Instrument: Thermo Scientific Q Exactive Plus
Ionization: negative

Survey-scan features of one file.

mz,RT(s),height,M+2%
315.0514,666,2.6e5,-
497.3123,666,1.3e5,-
487.2375,666,1.1e5,-
443.2570,667,7.1e5,29
837.5983,667,6.5e5,17
90.6212,667,2.8e5,-
579.3290,667,1.9e5,-
514.2775,667,1.7e5,-
531.2999,667,1.4e5,-
497.3485,667,1.4e5,-
569.3152,667,1.4e5,-
84.0091,667,1.3e5,-
959.6301,667,1.3e5,-
995.6142,667,9.9e4,-
414.2321,667,9.9e4,-
84.0077,667,8.6e4,-
465.2382,667,8.6e4,88
327.2178,667,8.5e4,-
872.5204,667,8.4e4,-
464.3016,667,8.0e5,7
492.2584,667,5.8e5,6
415.2160,667,2.1e5,-
507.2052,667,1.9e5,-
813.5761,667,1.7e5,-
553.2102,667,1.2e5,35
543.2551,667,1.1e5,-
97.4393,667,1.1e5,-
369.2285,667,1.0e5,-
191.0352,667,1.0e5,-
552.2029,667,9.5e4,-
413.2006,667,8.8e4,-
559.2941,667,8.8e4,-
146.9660,668,7.9e5,-
445.1142,668,6.8e5,5
308.1380,668,1.8e5,-
529.2844,668,1.2e5,-
371.2441,668,8.0e4,-
741.3084,669,1.9e5,-
313.1197,669,2.5e5,-
331.2493,670,7.4e5,-
297.1251,670,1.1e5,-
263.1291,670,1.1e5,-
592.3495,671,1.9e5,-
432.2426,671,1.9e5,-
493.2244,671,1.5e5,-
540.3373,671,8.1e4,-
535.1460,672,4.7e5,-
499.3279,673,3.6e5,7
423.2755,673,3.3e5,-
528.2995,673,2.1e5,-
619.2923,673,9.9e4,-
554.3048,673,8.3e4,-
555.2248,673,1.7e5,-
494.3126,673,1.5e5,-
521.3238,674,3.3e5,15
466.1986,674,6.5e5,-
530.3336,674,1.3e5,-
552.3535,674,1.1e5,-
418.1986,674,1.1e5,-
227.1292,674,9.4e4,-
583.2566,674,8.7e4,-
467.3364,674,8.7e4,-
414.2324,674,8.4e4,-
567.2994,675,3.4e5,-
415.1798,675,1.5e5,-
539.2688,675,8.4e4,-
336.1599,676,9.3e5,-
481.3172,676,2.6e5,-
379.0437,677,2.5e5,-
576.4020,677,1.9e5,-
594.3650,677,1.1e5,-
495.3329,677,8.9e4,-
429.1955,677,8.0e4,-
457.1540,677,3.6e5,-
395.2442,677,2.3e5,-
490.2809,677,2.2e5,-
257.1762,677,2.1e5,-
402.1957,677,1.5e5,-
468.2599,677,1.3e5,-
146.9660,678,7.6e5,-
473.2522,678,4.7e5,-
603.2828,678,2.5e5,-
811.5603,678,2.4e5,-
441.2410,678,1.2e5,-
399.1848,678,1.1e5,-
465.3222,678,1.0e5,-
522.3074,678,2.9e5,-
585.2722,678,2.3e5,-
651.3863,678,1.7e5,-
471.2061,678,1.2e5,-
553.3387,679,2.9e5,-
392.2293,679,2.5e5,-
397.2212,679,1.4e5,-
414.2498,679,8.5e4,-
849.4260,679,9.5e4,-
497.3125,680,1.3e5,-
464.0836,680,3.8e5,-
486.0657,680,3.2e5,-
121.0294,680,2.4e5,-
501.0130,680,1.5e5,-
613.3593,680,1.4e5,-
475.2681,680,1.4e5,-
517.2844,680,1.2e5,-
486.1039,680,1.0e5,-
432.2428,680,8.8e4,-
492.2966,680,8.5e4,-
469.0754,681,6.7e5,-
569.3337,681,4.0e5,-
508.0863,681,1.4e5,-
499.3280,682,7.9e5,-
456.2714,682,1.1e5,-
449.2546,682,9.8e4,-
361.1697,682,8.2e4,-
496.2742,683,2.9e5,-
416.2479,683,2.9e5,-
464.1828,683,2.5e5,-
439.2823,683,1.2e5,-
443.2112,683,2.3e5,-
421.1304,684,2.7e5,-
572.3264,684,2.4e5,-
603.2827,684,2.3e5,-
359.2079,684,1.6e5,-
385.1330,684,1.5e5,-
391.1258,684,9.1e4,-
520.3282,684,8.8e4,-
469.2807,685,7.8e5,-
329.0669,685,6.0e5,-
513.3434,685,4.8e5,-
423.2752,685,4.0e5,-
481.3171,685,3.8e5,-
569.3335,685,3.0e5,-
527.3229,685,1.9e5,-
668.2933,685,1.0e5,-
483.3330,686,8.4e5,-
146.9660,686,8.3e5,-
530.1304,686,5.4e5,-
481.0908,686,4.1e5,24
513.2886,686,3.7e5,-
301.2022,686,3.3e5,-
567.3174,686,2.0e5,-
514.2853,686,1.3e5,-
462.2862,686,1.0e5,-
915.4016,686,9.0e4,-
89.0244,686,7.7e5,-
101.9809,686,2.1e5,-
84.9907,686,9.1e4,-
445.1141,687,8.7e5,-
497.3487,687,7.8e5,-
508.3282,687,7.1e5,-
467.2110,687,5.9e5,-
239.0927,687,2.8e5,-
414.2323,687,1.8e5,-
726.3031,687,1.1e5,-
568.3304,687,8.9e4,-
254.6233,687,2.9e5,-
555.3126,688,1.0e5,-
259.1917,688,1.0e5,-
610.3598,689,5.3e5,-
566.3159,689,1.6e5,-
416.2479,689,1.6e5,-
467.2651,689,1.4e5,-
583.3130,689,1.4e5,-
557.2794,689,1.2e5,-
787.3989,690,2.0e5,-
540.3375,690,9.3e4,-
537.3259,690,3.5e5,-
637.3208,690,3.2e5,-
632.3289,690,2.2e5,-
483.2060,690,1.7e5,-
343.2128,690,1.7e5,-
297.1270,690,1.6e5,-
757.2949,690,1.1e5,-
563.2689,690,1.0e5,-
527.3229,691,2.2e5,-
496.2743,691,1.5e5,-
552.1366,691,1.4e5,-
440.2765,691,1.3e5,-
374.2008,691,8.4e4,-
489.1407,691,4.7e5,-
553.3214,691,1.1e5,-
423.2867,692,4.9e5,-
566.2758,692,4.7e5,-
951.6298,692,2.9e5,-
549.3188,692,2.7e5,-
497.3118,692,2.5e5,-
403.2490,692,2.3e5,-
197.8079,692,2.2e5,-
567.2998,692,2.1e5,-
449.2550,692,2.1e5,-
195.8109,692,1.9e5,-
572.3255,692,1.7e5,-
116.0768,692,1.6e5,-
395.2437,692,1.4e5,-
124.5738,692,1.4e5,-
301.1560,692,1.2e5,-
224.8270,692,9.7e4,-
199.8050,692,8.9e4,-
425.2006,693,5.4e5,-
564.2259,693,4.0e5,-
947.6402,693,3.2e5,-
